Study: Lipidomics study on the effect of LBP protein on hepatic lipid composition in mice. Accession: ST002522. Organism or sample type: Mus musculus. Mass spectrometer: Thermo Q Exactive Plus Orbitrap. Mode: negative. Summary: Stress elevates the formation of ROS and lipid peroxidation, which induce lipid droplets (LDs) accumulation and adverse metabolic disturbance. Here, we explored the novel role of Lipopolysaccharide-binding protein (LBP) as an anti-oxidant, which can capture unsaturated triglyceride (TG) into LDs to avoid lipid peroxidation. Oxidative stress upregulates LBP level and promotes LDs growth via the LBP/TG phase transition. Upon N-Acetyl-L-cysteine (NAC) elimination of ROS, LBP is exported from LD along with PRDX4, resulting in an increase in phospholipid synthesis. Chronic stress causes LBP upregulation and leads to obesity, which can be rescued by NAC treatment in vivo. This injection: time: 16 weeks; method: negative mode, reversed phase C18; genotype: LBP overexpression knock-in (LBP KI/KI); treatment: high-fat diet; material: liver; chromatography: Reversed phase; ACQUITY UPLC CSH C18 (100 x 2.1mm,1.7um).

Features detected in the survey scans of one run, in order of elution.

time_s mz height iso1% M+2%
482 782.4935 2.9e6 45 13
482 901.5014 7.1e5 55 20
482 804.4757 4.5e5 52 -
482 969.4875 3.5e5 41 -
482 872.4626 3.0e5 61 26
484 853.5600 3.7e5 32 -
488 808.5090 4.0e5 47 -
489 859.5296 2.2e6 51 15
489 800.5406 2.1e6 48 15
489 868.5267 4.1e5 47 18
489 927.5179 3.2e5 47 -
491 918.5429 1.7e6 52 18
491 786.5037 5.9e5 56 17
491 733.5461 4.6e5 38 -
492 850.5556 7.3e6 52 17
492 986.5303 6.9e5 51 22
492 1054.5167 3.1e5 58 18
493 824.5408 1.3e6 47 -
496 736.4884 8.7e5 50 14
499 760.4882 7.9e5 46 15
499 602.4794 2.9e5 30 -
500 859.5295 3.7e6 50 16
500 745.4996 1.5e6 42 13
500 927.5171 5.3e5 54 -
500 853.5602 3.5e5 29 -
500 694.4262 3.5e5 50 -
500 664.4159 3.3e5 37 -
503 826.5562 5.0e6 46 14
503 894.5430 1.2e6 47 12
503 962.5307 5.1e5 51 14
506 885.5455 1.4e6 55 17
507 871.5296 1.6e6 48 14
509 876.5714 8.0e5 54 27
509 712.4883 3.0e5 44 -
510 762.5038 1.4e6 51 14
510 830.4911 3.0e5 59 -
511 773.5297 1.6e6 46 12
511 841.5167 3.0e5 45 -
513 736.4883 2.8e5 44 -
514 815.5270 5.6e5 50 -
515 800.5406 3.0e6 50 13
515 868.5270 6.7e5 46 -
515 936.5158 3.1e5 49 -
517 788.5409 5.0e5 40 -
520 986.5303 1.9e6 56 -
520 1048.5012 3.6e5 64 -
521 850.5552 7.6e7 54 17
521 918.5427 7.1e6 54 19
521 1656.1118 1.1e6 95 55
521 840.5268 9.2e5 52 40
521 212.6388 8.8e5 14 -
521 980.5122 7.5e5 43 -
521 212.8896 4.7e5 - -
521 212.6452 4.0e5 22 -
521 1724.0956 3.5e5 101 80
521 902.5177 3.3e5 - -
521 790.5331 3.1e5 79 -
521 996.4853 2.9e5 76 29
523 909.5467 2.5e6 51 14
523 738.5034 5.9e5 40 -
524 206.9708 8.2e5 - -
524 1054.5171 5.8e5 72 -
524 988.5370 4.5e5 28 -
524 908.5140 4.4e5 - -
527 876.5709 8.9e6 54 17
528 944.5584 1.4e6 55 18
528 1012.5458 5.6e5 62 -
528 224.8015 4.9e5 - -
528 293.1737 4.5e5 - -
528 226.7992 3.3e5 - -
528 235.9243 3.1e5 - -
529 747.5616 1.1e7 45 12
529 815.5490 2.5e6 47 15
529 883.5350 1.1e6 43 -
529 737.5327 4.9e5 35 -
529 951.5236 4.5e5 43 -
529 505.3478 3.8e5 - -
529 750.5258 2.9e5 57 -
532 834.5245 1.0e7 56 17
532 856.5060 2.1e6 48 17
532 924.4935 1.4e6 49 16
532 902.5117 4.8e5 84 -
534 316.7367 1.4e6 - -
534 318.7350 5.9e5 - -
534 992.4811 5.1e5 50 21
534 378.9157 4.0e5 - -
534 242.9416 3.8e5 - -
538 776.5404 3.4e6 43 13
538 830.4911 1.8e6 53 -
538 1021.5186 9.0e5 58 -
538 898.4768 4.5e5 - -
539 953.5319 4.4e6 55 19
539 985.4688 2.9e5 - -
539 983.5123 2.9e5 - -
541 885.5442 2.1e8 53 16
541 762.5032 3.6e7 50 13
541 221.3860 2.5e6 17 -
541 221.6368 1.3e6 - -
541 221.3930 1.1e6 26 -
541 1772.0944 1.1e6 109 49
541 221.6437 5.9e5 - -
541 1649.0539 5.1e5 111 -
541 206.6448 4.0e5 - -
541 206.8899 3.8e5 - -
542 826.5557 6.5e7 52 15
542 231.9296 1.5e6 - -
542 1667.1012 1.2e6 124 67
542 301.5458 8.6e5 - -
542 206.6388 7.5e5 - -
542 1608.1107 5.1e5 125 -
542 1544.0561 4.8e5 102 -
542 816.5251 3.1e5 69 -
543 894.5420 2.7e6 46 16
543 911.5610 1.1e6 47 -
543 301.5389 9.1e5 - -
543 1015.5031 3.7e5 - -
545 962.5299 6.5e5 41 -
545 226.7992 3.6e5 - -
546 293.1737 4.5e5 - -
547 852.5709 1.7e7 55 16
547 788.5191 1.4e7 49 14
547 920.5582 2.4e6 56 18
547 856.5058 1.9e6 51 -
547 988.5449 7.3e5 - -
547 924.4935 5.6e5 - -
549 815.5007 3.5e5 - -
550 747.5137 7.0e6 46 12
550 900.4923 7.2e5 - -
550 878.5108 4.6e5 44 -
550 876.5709 3.3e5 - -
551 810.5240 1.9e7 50 15
551 861.5447 8.1e6 53 16
553 802.5557 1.0e8 50 13
553 200.6388 1.1e6 - -
553 200.8896 5.8e5 - -
553 200.6448 5.0e5 - -
553 1568.0809 4.8e5 89 34
554 870.5424 6.8e6 45 13
554 1560.1115 1.8e6 92 45
554 792.5264 9.0e5 47 71
554 932.5131 4.9e5 56 -
554 742.5334 4.6e5 60 -
554 1628.0968 4.5e5 90 59
555 938.5302 1.3e6 54 15
555 948.4863 4.0e5 44 -
555 854.5183 3.2e5 - -
557 864.5714 6.0e5 73 18
557 1006.5179 4.9e5 51 -
557 797.5299 3.2e5 - -
558 744.5589 9.5e5 42 -
558 749.5765 6.0e5 44 -
558 688.4874 3.3e5 - -
560 828.5712 1.3e7 51 14
560 896.5580 1.9e6 49 15
560 964.5455 5.9e5 49 -
561 738.5036 3.7e7 46 12
561 806.4909 4.9e6 48 14
561 874.4776 1.7e6 43 15
561 868.4603 4.9e5 - -
561 936.4487 3.5e5 50 -
561 796.4625 3.5e5 50 46
563 942.4654 6.4e5 38 27
563 786.5241 6.0e5 47 -
564 318.7349 5.0e5 - -
565 316.7366 1.0e6 - -
565 968.4805 5.7e5 58 15
567 764.5188 3.0e7 48 14
567 832.5063 4.4e6 54 -
567 900.4933 1.7e6 46 16
567 894.4754 4.3e5 53 -
567 840.5712 3.9e5 - -
567 822.4779 3.7e5 - -
567 962.4640 3.4e5 43 -
567 910.4480 3.3e5 - -
568 887.5601 3.3e7 53 16
568 955.5482 2.4e6 58 16
568 773.5292 2.1e6 48 17
568 911.5608 9.8e5 55 -
568 1023.5345 7.5e5 49 -
568 221.8900 3.8e5 - -
569 852.5709 4.4e6 49 -
569 920.5579 6.5e5 61 -
572 828.5713 2.9e7 50 15
572 896.5581 4.0e6 54 16
572 964.5459 1.4e6 52 18
572 818.5434 5.5e5 47 34
572 1032.5328 4.7e5 55 17
572 207.1427 3.2e5 - -
572 958.5266 3.0e5 66 -
574 714.5036 1.2e7 42 11
574 746.5093 2.0e6 48 12
574 782.4909 1.6e6 40 13
574 790.5591 6.0e5 49 13
575 899.5610 1.2e6 61 20
575 850.4780 5.3e5 43 -
575 878.5862 3.3e5 59 -
576 776.5185 7.1e5 46 13
576 1452.8497 3.4e5 72 36
578 854.5866 3.6e6 52 15
578 840.5712 1.3e6 51 15
